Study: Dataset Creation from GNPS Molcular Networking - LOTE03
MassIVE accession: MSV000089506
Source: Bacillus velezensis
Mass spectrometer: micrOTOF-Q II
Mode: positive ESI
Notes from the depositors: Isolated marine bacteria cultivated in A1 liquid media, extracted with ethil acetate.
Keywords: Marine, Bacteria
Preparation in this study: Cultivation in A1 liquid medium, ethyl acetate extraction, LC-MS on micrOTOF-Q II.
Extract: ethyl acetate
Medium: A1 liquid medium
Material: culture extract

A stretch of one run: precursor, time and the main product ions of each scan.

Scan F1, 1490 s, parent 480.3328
above 50% of base peak | 291.2295,341.3054
15-50% | 121.0621,342.3047
below 15% | 91.0444,103.0454,104.0557,105.0737,119.0772,131.0674,133.0843,276.1231,289.2368,292.2338,309.1861,317.2348,325.1931,333.2373,335.2531,336.2676,339.2792,343.2223,351.3093,353.2219,357.2773,371.2672,385.2879,387.3007,397.2337,411.3137,415.2474,429.3354,459.2820,460.2686,462.2913,476.3228

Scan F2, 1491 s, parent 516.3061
above 50% of base peak | 473.2615,482.3068,500.3159
15-50% | 126.0366,455.2496,474.2726,501.3167,516.3058
below 15% | 91.0474,97.9963,105.0732,121.0903,353.3032,456.2521,475.2675,483.3100,498.4369

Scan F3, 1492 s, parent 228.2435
above 50% of base peak | 97.9962,102.0877,103.1003,110.0700,115.0556,127.1113
15-50% | 113.0270,114.0974,116.0946,131.1616,177.8981

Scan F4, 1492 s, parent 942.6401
above 50% of base peak | 536.3733,927.5942
15-50% | 133.0806,291.2398,292.2361,309.1711,353.3175,494.3246,495.3033,537.3765,558.3499,926.6102,942.6363
below 15% | 122.1092,134.0842,149.1080,273.2325,280.1628,289.2581,294.0702,337.0488,341.2881,369.2059,379.3408,397.2242,401.1924,438.2538,499.2817,516.2785,517.3245,522.8575,536.5788,559.3604,677.3824,698.6161,791.5840

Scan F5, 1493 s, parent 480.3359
above 50% of base peak | 291.2307,341.3035
15-50% | 91.0474,121.0636,133.0828,335.2556
below 15% | 89.0503,92.0511,93.0613,103.0552,105.0645,107.0491,119.0705,149.1028,165.0910,247.2120,273.2232,289.2446,290.2366,292.2389,293.2517,299.1822,300.1892,309.1956,317.2465,324.1942,336.2756,339.2581,342.2996,353.2182,357.2722,371.2283,411.3286,429.3192,459.2874,460.2665

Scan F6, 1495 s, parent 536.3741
above 50% of base peak | 104.1039,536.3702
15-50% | 124.9975
below 15% | 98.9784,105.1071,184.0782,518.3605,519.3627

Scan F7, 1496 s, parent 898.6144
above 50% of base peak | 494.3252,882.5700,883.5811
15-50% | 121.0636,291.2216,292.2275,309.1822,313.2632,331.2858,332.3064,364.1480,495.3158,558.3602,559.3225,765.9323,777.5085,884.5719
below 15% | 104.1032,109.0928,133.0902,274.2210,284.1957,339.9456,354.2784,371.3079,398.2478,463.2631,469.3835,513.3784,591.4979,599.4623,606.2997,705.6015,738.6452,742.4775,864.5054

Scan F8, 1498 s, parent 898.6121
above 50% of base peak | 494.3325,883.5814
15-50% | 119.0716,247.2188,291.2370,292.2287,331.2898,495.3328,882.5908,884.5604
below 15% | 89.0525,120.0783,150.0516,259.1516,262.1685,274.2437,293.2390,309.1985,311.1856,313.2753,314.2705,332.2813,333.2830,343.1724,353.3083,354.2928,371.1878,398.4350,425.8218,439.2287,444.2769,476.3094,493.4150,737.9184,741.3531,795.1764

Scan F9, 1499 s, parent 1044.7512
above 50% of base peak | 536.3710
15-50% | 104.1038,537.3741
below 15% | 184.0789,518.3582,538.3762

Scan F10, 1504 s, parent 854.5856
above 50% of base peak | 838.5536,854.5835
15-50% | 291.2286,292.2368,839.5593
below 15% | 107.0810,119.0748,121.0630,122.0679,133.0841,147.0891,273.2359,299.1928,309.1976,335.2558,336.2610,337.2527,353.2083,354.2242,355.2142,397.2405,398.2465,424.3196,441.2556,486.2884,529.3350,531.3608,547.3491,711.4113,794.5781,837.5563,838.8309,839.9128,840.5514,850.6744,851.6497

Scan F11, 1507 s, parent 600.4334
above 50% of base peak | 600.4279
15-50% | 103.0365,287.2555,429.2286,583.4012,584.4098
below 15% | 104.0387,133.0981,279.1453,280.1559,288.2681,295.1955,297.1725,309.1879,313.1971,323.1774,324.1880,331.2794,341.1972,361.2489,367.2042,368.2054,383.2235,385.2193,411.2221,412.2531,413.3033,415.2570,419.3244,430.2334,431.3141,437.3456,481.3725,537.3977,585.4000,598.4880

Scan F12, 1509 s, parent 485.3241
above 50% of base peak | 321.2181,349.2126,367.2234
15-50% | 91.0480,107.0845,119.0946,121.0653,265.0284,275.1593,277.2313,283.1550,331.1975,339.2318,350.2186,351.2324,368.2266,383.1731,422.4308,432.0596,440.4724,467.3210,468.4622,471.3213,483.2784
below 15% | 93.0582,97.0576,133.1322,135.0848,159.1211,302.2120,313.2655,357.2929,369.2666,406.2697,432.4401,433.3612

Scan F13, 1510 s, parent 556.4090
above 50% of base peak | 103.0359,385.2035,539.3757,556.4052
15-50% | 287.2571,339.1990,499.2737,540.3716
below 15% | 104.0376,104.1082,110.0578,117.0912,279.1386,283.1746,295.1704,297.1755,301.2673,323.1674,327.1977,331.2752,341.1976,349.2930,367.1959,369.2779,386.2072,437.3279,455.3546,473.3564,474.3715,481.3736,483.3873,493.3765,494.3722,538.5079,541.3870,554.3256

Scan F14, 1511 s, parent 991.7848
above 50% of base peak | 865.7048,866.7059
15-50% | 109.0993,197.0842,867.7147,883.7148,884.7157,902.7283
below 15% | 95.0787,105.0660,123.1129,137.1268,149.1286,198.0793,273.2600,341.3173,401.2729,469.3277,531.3650,537.3950,606.4672,673.5079,674.5184,742.5691,783.6370,868.7021,885.7165,901.7191,903.7295,919.7452,920.7406,937.7372,938.7622,955.7501,956.7584,957.7806

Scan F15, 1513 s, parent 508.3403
above 50% of base peak | 353.3032
15-50% | 354.3022,471.3439,508.3397
below 15% | 319.2375,335.2356,336.3102,337.2543,355.2902,455.3491,456.3553,472.3473,473.3520,490.3236

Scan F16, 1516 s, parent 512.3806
above 50% of base peak | 103.0355,494.4904
15-50% | 295.1757,341.1783,495.3551,495.4871
below 15% | 104.0394,105.0639,121.0633,133.0817,147.0611,199.2023,287.2615,288.2513,296.1783,297.1837,319.2363,323.1664,327.2031,337.2531,341.3043,342.1789,354.2979,355.2903,356.3120,393.3244,406.4371,437.3428,449.3289,476.4792,477.3242,494.1909,496.3599,496.4955,497.3598,510.3191

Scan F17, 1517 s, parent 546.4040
above 50% of base peak | 403.2312,529.3724
15-50% | 291.2303,335.2584,404.2346,530.3770
below 15% | 91.0474,105.0690,121.0611,133.0820,292.2342,315.1820,317.2493,336.2631,359.2037,405.2331,441.3125,485.3487,526.4121,527.3615,531.3835,543.4429

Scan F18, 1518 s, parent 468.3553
above 50% of base peak | 103.0363,297.1571,451.3228
15-50% | 287.2563,452.3329
below 15% | 98.0940,104.0325,119.0714,131.0651,133.0837,148.1018,279.1410,283.1785,288.2643,298.1643,299.1585,305.2540,347.2845,349.3034,355.2417,384.1960,389.2849,393.3173,401.2838,405.3125,417.3329,429.2831,433.2803,450.4607,466.3047,468.3505

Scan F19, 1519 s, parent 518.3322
above 50% of base peak | 482.3073,500.3162,518.3288
15-50% | 126.0355,483.3079,501.3231
below 15% | 98.0000,99.0205,105.0644,107.0778,373.1798,484.3060,502.3169

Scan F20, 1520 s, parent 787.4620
above 50% of base peak | 787.4607
below 15% | 133.1006,345.1314,355.2545,360.2154,362.1707,369.2968,373.2851,381.2802,393.6566,429.2874,455.3217,470.1879,487.2941,582.1834,603.7014,676.0642,698.7745,749.2441,771.5456,773.5250

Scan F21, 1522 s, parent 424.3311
above 50% of base peak | 371.2944
15-50% | 372.2984
below 15% | 103.0394,105.0658,107.0812,109.0980,119.0825,121.0905,321.2545,339.2682,373.3018,389.3017,407.2975,408.3013

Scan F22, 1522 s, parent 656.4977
above 50% of base peak | 656.4915
15-50% | 639.4651
below 15% | 97.0573,99.0762,115.0759,157.1247,263.1305,273.2054,274.2122,284.2552,291.2111,292.2141,309.2231,331.2492,349.2645,353.2158,367.2782,369.2629,389.3146,390.2731,407.2847,408.3073,425.3130,426.2912,465.3491,483.3546,525.2880,526.4212,622.3537,623.4323,637.2214,639.6580,640.4589,653.3882,654.3508,654.4078

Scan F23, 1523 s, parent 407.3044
above 50% of base peak | 371.2898
15-50% | 91.0501,103.0715,109.0926,121.0892,355.2589,356.2083,372.2909,374.2419,387.2534,393.3456
below 15% | 93.0631,95.0793,115.0792,126.0316,158.0655,259.1482,261.1542,273.2135,274.1807,275.2004,290.1370,302.2090,306.2549,308.2400,315.1846,318.1167,322.3056,327.1855,341.2403,342.2152,356.3509,371.1817,373.2799,377.1121,405.2138

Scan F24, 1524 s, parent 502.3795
above 50% of base peak | 359.2062,485.3461
15-50% | 291.2278,360.2082,486.3488
below 15% | 103.0451,105.0737,107.0779,119.0850,121.0650,133.0832,271.1523,292.2307,315.1858,335.2564,361.2047,441.3180,461.2653,482.3915,487.3415

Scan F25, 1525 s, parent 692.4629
above 50% of base peak | 692.4543
15-50% | 103.0366,675.4288
below 15% | 121.0748,133.0913,147.0772,279.1461,291.2295,292.2324,297.1615,307.1676,317.2467,323.1660,329.1949,335.2568,343.2325,367.1937,371.2953,379.2794,411.2722,413.2620,423.3105,429.2832,441.3116,467.3380,503.2814,543.3817,549.2803,549.4770,550.3152,552.2767,676.4382,677.4377,678.4135,689.4936,690.5444

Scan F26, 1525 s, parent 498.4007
above 50% of base peak | 327.2036,481.3717
15-50% | 287.2551,307.2215,359.2109,482.3833
below 15% | 95.0749,107.0953,109.0748,117.0661,133.0870,134.0847,271.1607,283.1653,284.1886,288.2538,289.2228,291.2261,309.1928,313.2698,315.1740,328.2077,332.2839,347.0389,347.1859,360.2138,383.3657,384.3467,393.3216,437.3558,480.4607,483.3499,483.4383,485.3348,496.2740,496.4842

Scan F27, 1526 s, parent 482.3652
above 50% of base peak | 411.3254
15-50% | 337.2513,341.3050,412.3254,429.3335
below 15% | 105.0669,107.0831,310.3094,319.2408,338.2559,342.3084,413.3277,430.3404

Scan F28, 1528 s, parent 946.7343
above 50% of base peak | 411.3275,412.3262,482.3667,483.3701
15-50% | 337.2499,413.3283,429.3348,430.3391,431.3368,448.3445,465.3602,466.3662,484.3821,487.3445,930.7084,931.7070
below 15% | 107.0845,303.2286,319.2376,320.2500,338.2635,339.2686,341.3054,342.3125,355.2621,414.3281,447.3368,449.3550,467.3723,485.2427,485.3267,541.3259,542.3105,550.2866,932.7314,933.6931

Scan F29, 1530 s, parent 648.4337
above 50% of base peak | 648.4285
15-50% | 631.4041
below 15% | 103.0345,104.0458,105.0641,121.0697,147.0753,273.2198,279.1452,291.2310,292.2344,295.1783,317.2485,318.2458,323.1701,324.1909,335.2561,336.2668,337.2561,341.1976,349.2614,367.1950,373.2265,379.2808,411.1954,423.3019,459.2636,499.3620,500.3651,505.2611,506.2661,629.4205,632.4054,633.4217,645.4885,646.3399

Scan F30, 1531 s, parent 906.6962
above 50% of base peak | 407.2943,423.3076,504.3035,508.2672,772.4886,800.6483
15-50% | 173.0046,198.1792,286.2438,288.1917,294.0888,313.2921,351.3008,356.2446,368.3431,377.0910,396.3611,415.2595,424.2990,428.0889,431.3095,450.4163,458.3362,459.2958,461.3321,465.3929,482.3449,484.1044,492.2638,503.3343,507.2509,772.7039,799.6970,847.8252,891.6429,892.6718

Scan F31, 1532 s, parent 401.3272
above 50% of base peak | 277.2110,295.2221,399.2706
15-50% | 365.3019
below 15% | 91.0341,95.0456,97.0581,98.0880,103.0461,105.0801,107.0885,111.0861,112.1107,113.0959,119.9961,147.1170,259.2096,263.1731,271.1565,273.0256,283.2223,283.9961,287.1448,296.2347,311.2963,311.9621,348.3182,355.3282,357.2823,366.3185,368.2408,371.3420,382.3475,383.3676,384.2878,399.0579

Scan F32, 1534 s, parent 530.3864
above 50% of base peak | 105.0671,459.3241,477.3347
15-50% | 460.3302,478.3394
below 15% | 103.0493,106.0730,107.0777,273.1471,319.2411,337.2521,355.2650,384.3095,385.3186,461.3304,479.3330,495.3561,500.4089,510.3901,511.3905,528.4034

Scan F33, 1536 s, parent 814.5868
above 50% of base peak | 355.2632,356.2689
15-50% | 762.5394,814.5846
below 15% | 319.2457,335.2329,336.2395,337.2502,338.2610,353.2487,354.2551,357.2683,371.2688,372.2699,761.5313,763.5422,779.5594,780.5560,798.5726

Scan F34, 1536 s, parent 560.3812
above 50% of base peak | 417.2086,560.3741
15-50% | 103.0376,285.1700,291.2305,335.2588,418.2105,543.3501
below 15% | 91.0481,105.0605,107.0722,119.0842,121.0631,131.0653,147.0705,265.1327,286.1714,289.2304,292.2286,315.1786,317.2396,323.1841,336.2730,349.2472,353.1990,353.3025,359.2022,371.2050,372.2119,411.3219,419.2156,539.5237,544.3509,545.3710,558.2893,558.4109

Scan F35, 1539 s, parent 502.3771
above 50% of base peak | 359.2064
15-50% | 291.2311,360.2096,485.3450
below 15% | 91.0471,103.0492,105.0678,107.0774,119.0821,121.0617,133.0833,271.1512,292.2325,315.1761,335.2581,336.2621,361.2142,367.2232,486.3540,487.3462,502.3725

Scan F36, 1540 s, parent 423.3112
above 50% of base peak | 423.3087
15-50% | 355.2633,369.2759,387.2857
below 15% | 95.0801,105.0717,107.0780,119.0838,267.1900,273.1911,317.2436,319.2384,323.2351,337.2535,338.2587,341.2476,356.2635,359.2450,370.2797,371.2852,386.9338,388.2901,389.2884

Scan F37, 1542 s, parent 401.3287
above 50% of base peak | 277.2123,295.2249
15-50% | 296.2221,365.3015
below 15% | 95.0800,106.0794,107.0883,109.0891,113.0948,119.9822,120.0391,121.0925,175.0906,271.2490,278.2266,280.3451,281.1872,295.8453,297.2926,299.1476,311.2975,317.1958,326.2718,341.2579,347.3114,348.2895,352.4041,358.2129,364.2342,366.2587,382.2457,382.3553,383.2654,385.2483,399.1349,399.3407

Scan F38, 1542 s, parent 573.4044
above 50% of base peak | 291.2292,571.3295
15-50% | 133.0856,292.2404,403.2292,447.2640,448.2608,558.4890
below 15% | 117.0877,120.0448,121.0670,122.0959,147.0770,261.1940,265.1721,273.2235,289.2417,290.0974,301.2607,335.2621,359.1982,371.2553,384.2930,386.0415,422.4265,439.1972,439.3562,459.3146,485.2971,510.3683,520.2622,528.3995,529.3978,537.4291,538.4454,554.4174

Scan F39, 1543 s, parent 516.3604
above 50% of base peak | 373.1876
15-50% | 103.0371,291.2361,309.1687,374.1895
below 15% | 91.0461,104.0396,105.0677,107.0742,122.0578,131.0693,135.0823,262.1309,263.1508,271.1426,292.2352,303.2309,305.2434,310.1735,315.1893,325.2481,327.1855,335.2549,339.2973,343.2567,347.2576,354.2521,355.1777,378.2370,396.2504,397.2581,498.3000,498.4301,499.3211,500.3150,514.3840

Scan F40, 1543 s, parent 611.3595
above 50% of base peak | 611.3540
below 15% | 291.1054,593.3854,608.2056,609.3607
